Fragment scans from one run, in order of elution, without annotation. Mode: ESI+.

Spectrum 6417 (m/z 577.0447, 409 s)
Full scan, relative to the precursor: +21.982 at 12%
mass_to_charge = [474.254, 420.283, 416.411, 405.036, 374.173, 331.061, 320.013, 299.360, 292.997, 274.990, 274.096, 265.301, 265.111, 262.754, 259.946, 230.118, 227.074, 147.092, 97.031, 72.968, 70.069, 57.898]
y = [667, 333, 333, 667, 333, 333, 333, 333, 667, 333, 333, 333, 333, 333, 333, 333, 333, 333, 1000, 333, 333, 333]

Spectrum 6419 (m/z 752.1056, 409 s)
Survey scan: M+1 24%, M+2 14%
mass_to_charge = [348.084, 204.093, 186.083, 168.067, 144.068, 138.058, 136.066, 126.060]
y = [122, 1000, 495, 57, 82, 99, 13, 16]

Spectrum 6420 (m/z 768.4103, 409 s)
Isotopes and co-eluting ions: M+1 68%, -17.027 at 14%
mass_to_charge = [736.172, 690.043, 646.057, 628.062, 601.025, 565.173, 559.660, 558.281, 541.134, 533.255, 532.026, 472.685, 348.087, 332.154, 327.051, 257.789, 203.765, 136.062, 126.863, 92.032, 82.903, 70.066]
y = [200, 200, 400, 200, 200, 400, 200, 200, 200, 171, 200, 200, 1000, 200, 200, 200, 200, 200, 200, 200, 200, 200]

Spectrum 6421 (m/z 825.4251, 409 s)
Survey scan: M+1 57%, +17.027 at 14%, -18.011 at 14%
mass_to_charge = [809.040, 768.391, 727.435, 484.992, 448.974, 443.778, 422.048, 405.024, 403.075, 371.077, 362.187, 356.754, 327.826, 307.042, 274.983, 273.936, 272.131, 266.272, 227.067, 204.089, 176.995, 97.031]
y = [1000, 273, 453, 364, 91, 91, 91, 826, 91, 91, 91, 91, 91, 182, 182, 91, 91, 91, 91, 91, 91, 182]

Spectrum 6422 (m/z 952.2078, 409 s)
mass_to_charge = [825.424, 809.068, 802.601, 769.065, 727.477, 664.153, 635.197, 630.100, 629.476, 541.102, 500.000, 484.986, 480.327, 427.000, 415.881, 405.027, 348.098, 345.089, 339.012, 332.933, 204.085, 66.978]
y = [1000, 400, 200, 200, 400, 200, 200, 600, 200, 200, 200, 200, 200, 200, 200, 400, 200, 400, 200, 200, 200, 200]

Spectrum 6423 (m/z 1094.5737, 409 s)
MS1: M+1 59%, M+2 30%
mass_to_charge = [1094.586, 874.441, 615.203, 595.594, 511.475, 393.110, 348.286, 348.084, 334.823, 330.307, 310.128, 309.890, 290.778, 290.103, 276.059, 271.744, 243.778, 243.134, 241.781, 231.169, 230.790, 224.739]
y = [1000, 82, 82, 41, 41, 41, 41, 41, 41, 41, 41, 41, 41, 41, 41, 82, 41, 41, 41, 41, 41, 41]

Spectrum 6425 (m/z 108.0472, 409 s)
mass_to_charge = [84.997, 82.999, 81.894, 81.052, 80.054, 78.040, 75.104, 74.889, 71.932, 69.914, 67.953, 66.074, 65.040, 63.037, 62.055, 54.042, 53.040, 52.039, 51.061, 48.912, 43.978, 42.961]
y = [286, 286, 333, 1000, 333, 333, 333, 286, 286, 286, 286, 286, 286, 286, 286, 286, 333, 286, 286, 286, 286, 286]

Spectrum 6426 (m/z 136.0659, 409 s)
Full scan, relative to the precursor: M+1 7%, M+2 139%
mass_to_charge = [136.064, 119.040, 109.054, 94.041, 92.024, 82.039, 77.019, 67.030, 65.016, 55.028, 40.018]
y = [331, 1000, 35, 61, 132, 19, 13, 96, 59, 26, 13]

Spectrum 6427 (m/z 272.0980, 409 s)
mass_to_charge = [197.065, 179.052, 171.085, 169.067, 168.016, 165.998, 158.098, 153.069, 151.054, 136.934, 136.071, 125.077, 123.060, 119.037, 109.102, 105.058, 104.098, 96.045, 95.062, 93.070, 75.029, 70.069]
y = [770, 200, 100, 480, 100, 100, 100, 1000, 981, 100, 100, 150, 249, 316, 100, 100, 100, 100, 150, 100, 200, 200]

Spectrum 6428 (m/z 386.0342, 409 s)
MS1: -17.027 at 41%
mass_to_charge = [386.031, 326.020, 272.006, 271.107, 232.956, 169.162, 160.824, 158.105, 154.967, 154.006, 153.069, 152.967, 151.050, 143.832, 137.072, 136.939, 136.064, 134.032, 130.972, 127.089, 125.947, 123.060]
y = [1000, 667, 667, 667, 667, 333, 333, 333, 333, 333, 333, 333, 333, 333, 333, 1000, 1000, 333, 333, 333, 333, 667]

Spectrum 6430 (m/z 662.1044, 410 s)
mass_to_charge = [618.386, 457.886, 427.008, 347.042, 329.026, 296.975, 261.719, 226.069, 216.956, 214.946, 212.963, 207.761, 204.078, 200.947, 200.815, 200.248, 192.216, 186.045, 177.807, 170.864, 148.067, 136.076]
y = [43, 43, 1000, 43, 64, 43, 21, 64, 21, 21, 21, 21, 21, 21, 21, 21, 21, 21, 21, 21, 21, 21]

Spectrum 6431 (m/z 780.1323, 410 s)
mass_to_charge = [647.061, 646.043, 608.092, 529.504, 492.012, 405.024, 376.116, 353.018, 348.213, 348.084, 274.729, 258.171, 230.129, 228.159, 204.093, 189.823, 186.085, 185.853, 168.074, 154.013, 147.073, 144.072]
y = [93, 93, 93, 93, 93, 140, 187, 47, 47, 47, 47, 47, 47, 47, 1000, 47, 187, 47, 93, 47, 47, 47]

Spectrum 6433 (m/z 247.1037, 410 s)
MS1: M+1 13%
mass_to_charge = [247.108, 230.080, 229.099, 202.082, 190.077, 184.070, 177.066, 176.071, 174.087, 149.079, 148.065, 136.066, 121.057, 119.040, 112.042, 94.041, 84.045, 69.040, 57.033, 56.052]
y = [17, 43, 26, 17, 26, 17, 17, 17, 26, 35, 72, 1000, 26, 71, 26, 17, 43, 17, 17, 17]

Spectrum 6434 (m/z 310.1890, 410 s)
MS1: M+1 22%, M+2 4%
mass_to_charge = [226.071, 213.129, 195.125, 181.049, 180.071, 167.126, 164.020, 146.010, 144.030, 136.064, 130.053, 126.060, 118.015, 116.075, 98.061, 97.030, 85.053, 84.046, 78.019, 76.024, 70.067, 60.992]
y = [38, 721, 38, 38, 38, 38, 150, 75, 53, 61, 124, 224, 146, 235, 169, 38, 29, 413, 620, 157, 1000, 57]

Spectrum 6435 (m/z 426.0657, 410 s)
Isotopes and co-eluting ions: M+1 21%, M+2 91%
mass_to_charge = [250.110, 213.135, 136.066, 97.030, 70.067]
y = [12, 12, 1000, 133, 12]

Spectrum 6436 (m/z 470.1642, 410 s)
mass_to_charge = [434.136, 386.109, 291.076, 289.056, 274.103, 269.068, 256.089, 247.086, 245.066, 243.055, 238.074, 227.110, 226.075, 213.133, 208.071, 199.112, 179.056, 162.024, 136.066, 130.053, 97.029, 70.066]
y = [153, 392, 92, 92, 92, 92, 122, 122, 92, 92, 207, 217, 122, 92, 417, 92, 122, 122, 1000, 92, 92, 92]

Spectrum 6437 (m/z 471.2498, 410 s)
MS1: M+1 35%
mass_to_charge = [471.254, 434.151, 426.190, 414.223, 387.120, 386.117, 384.178, 275.095, 268.119, 250.103, 245.068, 238.079, 227.110, 215.120, 209.072, 208.071, 123.058, 116.070, 115.088, 97.030, 70.069, 46.066]
y = [1000, 72, 108, 72, 72, 72, 144, 72, 72, 72, 72, 72, 108, 72, 72, 108, 108, 72, 72, 72, 72, 108]

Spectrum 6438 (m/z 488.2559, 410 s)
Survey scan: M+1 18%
mass_to_charge = [488.254, 471.245, 470.248, 391.198, 387.048, 373.187, 355.176, 337.180, 244.136, 227.123, 226.128, 198.126, 197.059, 186.110, 170.015, 129.105, 123.055, 116.070, 97.036, 84.090, 82.030, 70.063]
y = [404, 87, 87, 58, 58, 87, 145, 58, 220, 87, 284, 29, 58, 29, 29, 1000, 29, 29, 29, 58, 29, 29]

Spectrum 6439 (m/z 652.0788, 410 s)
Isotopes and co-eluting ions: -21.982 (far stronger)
mass_to_charge = [488.273, 448.996, 367.246, 355.169, 354.422, 350.949, 347.241, 346.030, 336.958, 328.033, 318.941, 274.094, 244.130, 236.736, 232.052, 226.130, 222.923, 204.087, 138.030, 129.110, 114.850, 70.062]
y = [139, 1000, 46, 93, 46, 46, 46, 46, 46, 93, 46, 46, 46, 46, 46, 93, 46, 46, 46, 139, 46, 46]

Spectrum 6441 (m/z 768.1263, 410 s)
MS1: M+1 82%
mass_to_charge = [768.131, 664.147, 646.068, 628.063, 542.093, 532.026, 524.079, 444.113, 428.052, 348.082, 232.091, 136.066, 97.034]
y = [18, 32, 49, 27, 408, 21, 1000, 34, 994, 30, 170, 271, 11]

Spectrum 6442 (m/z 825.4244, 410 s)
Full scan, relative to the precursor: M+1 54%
mass_to_charge = [825.425, 768.415, 727.432, 646.072, 628.070, 561.071, 558.268, 555.324, 548.071, 532.023, 491.969, 484.971, 405.011, 388.850, 318.289, 299.064, 232.086, 201.130, 141.961, 133.058, 131.096, 123.054]
y = [1000, 189, 274, 189, 189, 47, 47, 47, 47, 142, 47, 47, 95, 47, 47, 47, 47, 47, 47, 47, 47, 47]

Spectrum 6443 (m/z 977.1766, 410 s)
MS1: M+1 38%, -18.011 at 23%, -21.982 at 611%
mass_to_charge = [977.176, 825.453, 774.078, 727.451, 658.274, 657.222, 630.104, 613.504, 558.245, 542.074, 524.285, 523.307, 427.012, 366.148, 348.080, 321.194, 320.197, 204.087, 186.084, 181.203, 125.071, 61.061]
y = [284, 284, 566, 190, 284, 95, 1000, 95, 95, 95, 190, 95, 474, 95, 284, 95, 190, 95, 95, 95, 95, 95]

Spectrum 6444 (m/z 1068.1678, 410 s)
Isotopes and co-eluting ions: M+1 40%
mass_to_charge = [977.510, 946.129, 664.143, 630.118, 542.080, 524.069, 428.064, 427.003, 136.063]
y = [20, 29, 1000, 20, 96, 39, 20, 20, 20]

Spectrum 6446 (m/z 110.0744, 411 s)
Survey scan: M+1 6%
mass_to_charge = [110.071, 93.049, 84.104, 83.063, 82.054, 81.048, 80.030, 77.952, 77.057, 74.979, 73.910, 71.043, 68.049, 67.044, 66.034, 56.050, 54.036, 53.048, 44.955, 43.043, 41.943, 41.028]
y = [118, 472, 101, 666, 590, 719, 118, 101, 101, 101, 101, 101, 101, 118, 590, 1000, 101, 101, 101, 118, 101, 101]

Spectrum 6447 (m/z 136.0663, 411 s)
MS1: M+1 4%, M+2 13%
mass_to_charge = [136.066, 119.037, 109.054, 94.044, 92.025, 91.057, 82.042, 74.024, 67.030, 65.015, 55.030, 40.020]
y = [404, 1000, 37, 172, 437, 22, 30, 15, 123, 37, 22, 15]

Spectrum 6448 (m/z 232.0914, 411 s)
mass_to_charge = [214.082, 204.101, 186.084, 177.083, 176.103, 174.078, 173.078, 162.087, 149.076, 148.067, 136.069, 135.053, 132.055, 119.040, 97.030, 85.031, 70.065, 67.018, 60.062, 56.050, 43.028, 41.040]
y = [634, 342, 427, 171, 171, 171, 256, 171, 171, 256, 1000, 256, 171, 728, 427, 342, 652, 85, 85, 85, 85, 85]

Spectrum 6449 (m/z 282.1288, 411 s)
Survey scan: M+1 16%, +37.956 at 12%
mass_to_charge = [246.112, 202.072, 198.082, 144.069, 136.067, 127.047, 120.066, 109.032, 104.009, 102.056, 99.081, 98.064, 97.034, 85.033, 84.048, 74.061, 73.028, 70.066, 69.033, 61.028, 56.053, 45.035]
y = [152, 152, 152, 229, 229, 152, 1000, 76, 76, 786, 152, 152, 229, 229, 152, 820, 152, 76, 76, 229, 229, 152]

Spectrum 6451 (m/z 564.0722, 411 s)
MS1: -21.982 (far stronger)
mass_to_charge = [564.071, 546.053, 450.045, 444.099, 432.030, 428.055, 410.998, 393.002, 392.047, 370.074, 314.980, 296.965, 254.080, 250.106, 232.095, 216.993, 204.097, 200.939, 198.977, 136.071, 97.038, 86.098]
y = [41, 41, 1000, 27, 27, 27, 27, 27, 27, 27, 168, 468, 41, 352, 41, 41, 27, 268, 27, 55, 14, 27]

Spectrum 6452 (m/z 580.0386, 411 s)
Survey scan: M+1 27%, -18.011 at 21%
mass_to_charge = [580.041, 562.044, 484.006, 466.012, 450.048, 448.020, 408.065, 386.031, 351.960, 350.007, 330.949, 312.936, 296.965, 250.106, 216.904, 177.040, 147.177, 145.881, 136.067, 97.032, 70.068, 56.911]
y = [139, 93, 93, 1000, 139, 93, 93, 93, 185, 93, 139, 139, 93, 139, 139, 93, 46, 46, 139, 93, 93, 46]

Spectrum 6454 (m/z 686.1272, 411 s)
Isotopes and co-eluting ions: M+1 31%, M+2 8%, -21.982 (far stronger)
mass_to_charge = [664.150, 564.071, 546.060, 542.090, 524.079, 450.036, 444.113, 428.058, 348.090, 314.973, 296.963, 250.103, 232.091, 200.937, 136.066, 97.033]
y = [36, 252, 75, 356, 959, 302, 46, 1000, 50, 45, 43, 50, 206, 13, 332, 14]

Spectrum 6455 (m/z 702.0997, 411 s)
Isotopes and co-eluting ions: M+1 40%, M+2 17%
mass_to_charge = [686.379, 580.054, 564.068, 562.024, 546.060, 466.009, 450.039, 444.996, 426.986, 408.977, 386.029, 330.949, 314.988, 312.933, 296.968, 270.051, 254.071, 250.101, 232.089, 189.069, 76.984, 50.896]
y = [80, 1000, 828, 380, 344, 943, 909, 80, 80, 80, 80, 221, 80, 160, 120, 120, 80, 422, 120, 40, 40, 40]

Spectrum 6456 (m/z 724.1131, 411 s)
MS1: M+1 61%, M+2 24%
mass_to_charge = [724.104, 602.060, 584.058, 580.071, 564.058, 548.016, 488.022, 466.024, 428.055, 330.949, 250.108, 168.926, 165.045, 163.967, 137.109, 136.066, 123.064, 111.842, 104.983, 97.027, 84.866, 76.923]
y = [132, 1000, 233, 66, 99, 66, 298, 66, 66, 66, 272, 33, 33, 33, 33, 237, 33, 33, 33, 66, 33, 33]

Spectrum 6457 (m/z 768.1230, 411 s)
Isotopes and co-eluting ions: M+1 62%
mass_to_charge = [768.127, 646.068, 628.053, 602.077, 548.091, 532.030, 531.022, 519.017, 452.077, 437.257, 428.052, 414.272, 410.041, 359.110, 332.159, 309.965, 261.138, 250.103, 232.086, 173.135, 136.064, 97.030]
y = [406, 1000, 601, 110, 55, 439, 55, 55, 55, 55, 83, 55, 55, 55, 55, 55, 256, 83, 55, 55, 409, 110]

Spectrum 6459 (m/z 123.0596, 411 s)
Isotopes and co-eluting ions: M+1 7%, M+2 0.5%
mass_to_charge = [123.058, 106.033, 96.047, 94.073, 80.053, 79.043, 78.036, 68.051, 53.040, 42.035]
y = [189, 19, 41, 12, 1000, 12, 418, 12, 118, 26]

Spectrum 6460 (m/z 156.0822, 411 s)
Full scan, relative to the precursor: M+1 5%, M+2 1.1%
mass_to_charge = [111.059, 110.075, 95.063, 93.048, 83.063, 82.054, 81.047, 68.050, 66.034, 56.050, 54.035, 41.039]
y = [16, 1000, 107, 511, 668, 237, 98, 39, 38, 134, 11, 14]

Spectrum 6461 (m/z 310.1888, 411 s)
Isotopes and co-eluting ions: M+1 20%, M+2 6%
mass_to_charge = [213.129, 181.055, 167.117, 164.022, 146.010, 144.033, 130.055, 126.059, 118.016, 116.073, 110.075, 98.063, 93.048, 84.046, 83.063, 82.056, 78.019, 77.028, 76.023, 70.066, 60.991, 56.050]
y = [736, 33, 33, 125, 84, 43, 83, 110, 61, 193, 200, 130, 45, 236, 63, 26, 324, 26, 163, 1000, 33, 33]

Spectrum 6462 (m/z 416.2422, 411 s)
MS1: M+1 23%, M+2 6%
mass_to_charge = [416.245, 399.219, 386.230, 319.137, 312.178, 255.152, 213.131, 182.102, 175.127, 173.135, 169.067, 164.027, 160.111, 158.100, 155.091, 147.118, 140.095, 126.065, 116.075, 112.088, 98.066, 70.069]
y = [1000, 92, 55, 55, 92, 135, 74, 37, 74, 37, 37, 37, 37, 37, 37, 37, 55, 37, 55, 37, 37, 233]

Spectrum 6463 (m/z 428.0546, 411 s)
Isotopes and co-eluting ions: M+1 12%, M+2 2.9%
mass_to_charge = [416.242, 408.787, 348.080, 330.075, 273.002, 250.106, 214.082, 175.127, 163.092, 160.153, 157.095, 154.995, 148.060, 147.049, 141.981, 138.870, 137.069, 136.931, 136.066, 123.064, 97.029, 60.056]
y = [59, 24, 137, 24, 24, 24, 24, 12, 12, 12, 12, 12, 12, 12, 12, 12, 59, 12, 1000, 24, 59, 24]

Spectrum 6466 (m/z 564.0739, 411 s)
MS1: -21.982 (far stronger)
mass_to_charge = [564.081, 546.063, 542.113, 524.092, 450.033, 444.093, 428.055, 411.001, 392.991, 370.058, 352.053, 348.093, 314.970, 296.966, 250.108, 232.093, 222.101, 217.006, 200.941, 136.064, 99.007, 97.030]
y = [43, 29, 29, 57, 582, 29, 1000, 29, 29, 29, 29, 80, 169, 176, 125, 71, 29, 43, 168, 369, 29, 71]

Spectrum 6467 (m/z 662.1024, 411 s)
mass_to_charge = [542.503, 522.057, 450.033, 426.039, 343.129, 323.030, 296.956, 272.122, 268.096, 245.828, 239.245, 235.081, 230.078, 200.939, 168.000, 153.049, 148.065, 136.072, 76.016, 75.877, 50.901, 43.016]
y = [1000, 1000, 1000, 1000, 1000, 500, 500, 500, 500, 500, 500, 500, 500, 500, 500, 500, 500, 1000, 500, 500, 500, 500]

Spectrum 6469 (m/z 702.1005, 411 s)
mass_to_charge = [685.732, 580.054, 564.078, 562.031, 546.053, 466.009, 450.036, 448.002, 444.994, 426.994, 368.020, 346.124, 330.959, 314.978, 312.938, 296.966, 250.106, 232.095, 216.915, 200.943, 97.032, 45.072]
y = [61, 953, 477, 404, 206, 1000, 466, 61, 91, 61, 61, 61, 199, 121, 91, 121, 173, 61, 61, 61, 61, 30]

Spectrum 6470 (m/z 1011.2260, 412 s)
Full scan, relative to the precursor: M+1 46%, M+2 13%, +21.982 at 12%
mass_to_charge = [1011.211, 664.140, 580.054, 542.087, 524.082, 428.043]
y = [21, 1000, 17, 74, 36, 10]

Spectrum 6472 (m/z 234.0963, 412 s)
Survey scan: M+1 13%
mass_to_charge = [207.893, 173.091, 155.079, 123.061, 112.048, 111.050, 106.036, 101.067, 98.988, 96.047, 84.050, 83.040, 80.053, 78.036, 56.053, 55.059, 54.036, 41.043]
y = [13, 19, 32, 1000, 19, 19, 53, 13, 13, 13, 112, 71, 65, 26, 67, 13, 13, 13]

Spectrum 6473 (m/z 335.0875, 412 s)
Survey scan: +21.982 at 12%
mass_to_charge = [261.047, 173.022, 163.065, 145.054, 127.040, 124.063, 123.058, 109.032, 98.986, 97.029, 85.031, 81.038, 75.047, 69.036, 57.035]
y = [76, 72, 37, 23, 52, 14, 113, 205, 1000, 18, 28, 103, 18, 14, 18]

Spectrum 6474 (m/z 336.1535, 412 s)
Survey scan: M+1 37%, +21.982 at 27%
mass_to_charge = [223.078, 205.070, 204.099, 186.086, 181.070, 168.073, 157.061, 144.069, 138.057, 133.066, 126.057, 125.074, 123.060, 116.034, 110.034, 109.031, 98.986, 96.048, 87.060, 84.045, 83.062, 74.025]
y = [29, 18, 29, 18, 29, 29, 18, 29, 90, 245, 1000, 18, 18, 18, 24, 24, 183, 18, 79, 431, 18, 24]

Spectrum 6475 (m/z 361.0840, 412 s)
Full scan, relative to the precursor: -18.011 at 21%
mass_to_charge = [348.077, 330.065, 316.131, 240.039, 234.755, 214.027, 211.074, 205.976, 162.026, 147.116, 144.072, 136.066, 135.071, 133.066, 126.062, 123.061, 98.991, 97.034, 96.044, 84.047, 70.065, 58.068]
y = [133, 133, 133, 133, 133, 199, 133, 133, 133, 133, 133, 1000, 66, 133, 266, 581, 133, 133, 199, 266, 199, 133]

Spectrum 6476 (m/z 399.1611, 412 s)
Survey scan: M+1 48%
mass_to_charge = [298.098, 270.118, 250.108, 196.125, 155.028, 145.020, 142.038, 136.069, 123.058, 112.089, 111.046, 105.976, 102.059, 101.078, 100.079, 97.033, 81.052, 74.058, 71.085, 70.065, 56.049, 53.929]
y = [169, 169, 807, 169, 85, 85, 85, 1000, 169, 85, 85, 85, 339, 169, 339, 169, 85, 85, 85, 85, 85, 85]

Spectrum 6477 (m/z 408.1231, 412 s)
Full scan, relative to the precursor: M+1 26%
mass_to_charge = [279.178, 261.065, 253.122, 245.066, 243.059, 235.124, 215.060, 208.102, 180.111, 176.045, 162.028, 158.037, 144.018, 142.036, 140.918, 140.029, 136.072, 130.050, 116.020, 112.024, 76.024, 47.058]
y = [500, 750, 750, 500, 500, 500, 750, 500, 500, 1000, 1000, 500, 500, 500, 250, 250, 250, 750, 750, 500, 500, 500]

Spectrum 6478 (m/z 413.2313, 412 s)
mass_to_charge = [372.061, 267.122, 266.162, 249.109, 235.104, 217.101, 216.096, 192.103, 179.054, 140.025, 139.074, 136.068, 130.055, 129.879, 126.060, 123.060, 111.856, 110.078, 85.051, 76.023, 70.069, 63.934]
y = [357, 357, 357, 357, 357, 357, 536, 357, 357, 179, 179, 179, 179, 357, 357, 179, 179, 1000, 357, 357, 179, 179]

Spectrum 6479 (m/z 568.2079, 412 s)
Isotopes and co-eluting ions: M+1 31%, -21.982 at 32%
mass_to_charge = [568.204, 550.163, 524.214, 493.120, 475.115, 439.116, 421.096, 311.193, 306.080, 245.064, 243.059, 231.056, 211.025, 208.980, 206.954, 199.841, 181.911, 179.013, 178.038, 177.038, 136.066, 107.064]
y = [1000, 23, 23, 71, 23, 34, 34, 23, 23, 23, 23, 23, 11, 11, 11, 11, 11, 11, 11, 46, 23, 23]

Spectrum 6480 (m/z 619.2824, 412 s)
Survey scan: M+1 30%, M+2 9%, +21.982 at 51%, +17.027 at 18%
mass_to_charge = [568.204, 486.238, 473.227, 407.251, 387.164, 316.124, 308.095, 227.076, 223.812, 197.114, 196.868, 196.066, 179.945, 178.919, 178.046, 177.188, 161.053, 158.150, 129.067, 123.055, 120.910, 72.081]
y = [716, 222, 148, 148, 1000, 652, 148, 148, 74, 74, 74, 74, 74, 74, 74, 74, 74, 74, 148, 222, 148, 148]

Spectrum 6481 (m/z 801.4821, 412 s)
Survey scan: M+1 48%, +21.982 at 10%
mass_to_charge = [801.484, 798.995, 673.367, 662.084, 555.337, 479.946, 387.167, 360.136, 357.400, 356.858, 344.014, 316.129, 288.294, 273.736, 270.116, 268.182, 245.865, 221.944, 218.204, 153.024, 132.058, 55.987]
y = [1000, 27, 18, 18, 18, 18, 36, 9, 9, 9, 9, 27, 9, 9, 9, 9, 9, 9, 9, 9, 9, 9]

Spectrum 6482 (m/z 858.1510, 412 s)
mass_to_charge = [801.488, 736.078, 718.066, 686.140, 664.165, 604.027, 564.075, 546.070, 450.042, 358.889, 348.077, 341.174, 333.208, 330.093, 314.960, 291.297, 234.807, 228.752, 228.079, 204.183, 193.053, 158.153]
y = [824, 174, 131, 759, 87, 87, 1000, 131, 87, 87, 44, 44, 44, 44, 44, 44, 44, 44, 44, 44, 44, 44]

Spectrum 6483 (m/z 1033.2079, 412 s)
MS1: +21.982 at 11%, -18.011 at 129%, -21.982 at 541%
mass_to_charge = [1033.214, 911.150, 869.782, 858.787, 733.811, 686.118, 564.075, 436.294, 428.494, 427.073, 424.883, 348.085, 334.019, 331.785, 279.909, 263.922, 263.158, 250.869, 250.099, 211.922, 205.259, 187.197]
y = [203, 186, 71, 71, 71, 1000, 802, 35, 35, 35, 35, 106, 35, 35, 35, 35, 35, 35, 35, 35, 35, 35]

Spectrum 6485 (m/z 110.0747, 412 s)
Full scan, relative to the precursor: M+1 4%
mass_to_charge = [110.078, 93.049, 83.062, 82.056, 81.047, 67.039, 66.035, 57.911, 56.054, 55.907, 55.046, 54.037, 53.906, 51.058, 49.059, 47.063, 46.052, 45.033, 44.071, 43.062, 42.035, 41.019]
y = [135, 338, 1000, 203, 338, 68, 203, 58, 338, 58, 68, 68, 58, 58, 135, 58, 58, 68, 58, 68, 68, 68]

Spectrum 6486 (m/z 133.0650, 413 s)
mass_to_charge = [121.140, 114.910, 93.052, 87.060, 83.062, 74.027, 70.032, 69.055, 59.065, 57.974, 57.045, 56.943, 56.049, 53.006, 50.942, 46.034, 45.058, 44.052, 43.020, 42.033, 41.041, 40.067]
y = [165, 165, 165, 165, 165, 1000, 496, 331, 142, 142, 165, 142, 165, 165, 142, 331, 165, 496, 331, 165, 165, 142]

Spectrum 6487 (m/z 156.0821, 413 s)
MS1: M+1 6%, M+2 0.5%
mass_to_charge = [111.058, 110.075, 95.063, 93.046, 83.063, 82.054, 81.048, 68.051, 66.035, 56.050, 41.039]
y = [16, 1000, 96, 366, 646, 200, 92, 42, 24, 117, 11]

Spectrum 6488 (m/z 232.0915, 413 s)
mass_to_charge = [214.078, 204.093, 186.078, 176.099, 174.079, 136.069, 111.059, 110.073, 97.034, 96.048, 95.065, 93.046, 85.030, 83.063, 82.056, 81.045, 71.072, 70.067, 68.053, 66.039, 60.057, 56.051]
y = [287, 157, 196, 117, 117, 264, 78, 915, 117, 78, 157, 892, 157, 1000, 196, 157, 78, 531, 78, 78, 117, 117]

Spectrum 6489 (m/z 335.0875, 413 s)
mass_to_charge = [261.044, 173.026, 163.067, 155.012, 145.054, 127.042, 123.057, 109.029, 98.986, 85.030, 81.034, 75.047, 57.034]
y = [41, 89, 41, 12, 15, 37, 27, 115, 1000, 12, 69, 12, 12]

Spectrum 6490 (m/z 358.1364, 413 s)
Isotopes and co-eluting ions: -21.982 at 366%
mass_to_charge = [341.104, 313.115, 265.024, 243.105, 238.089, 225.096, 194.095, 145.055, 143.035, 136.977, 127.044, 123.057, 116.044, 110.063, 109.029, 98.986, 84.032, 81.035, 70.067, 59.914, 57.037, 43.964]
y = [138, 185, 92, 535, 92, 92, 92, 46, 387, 46, 46, 1000, 46, 46, 92, 955, 46, 92, 92, 46, 46, 46]

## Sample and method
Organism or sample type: Homo sapiens
Instrument: ABI Sciex 6600 TripleTOF
Preparation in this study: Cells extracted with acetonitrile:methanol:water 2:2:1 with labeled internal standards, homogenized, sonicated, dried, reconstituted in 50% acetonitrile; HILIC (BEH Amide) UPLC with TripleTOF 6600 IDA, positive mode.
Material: breast cancer cells
Strain: MCF-7
Genotype: wild type
Sample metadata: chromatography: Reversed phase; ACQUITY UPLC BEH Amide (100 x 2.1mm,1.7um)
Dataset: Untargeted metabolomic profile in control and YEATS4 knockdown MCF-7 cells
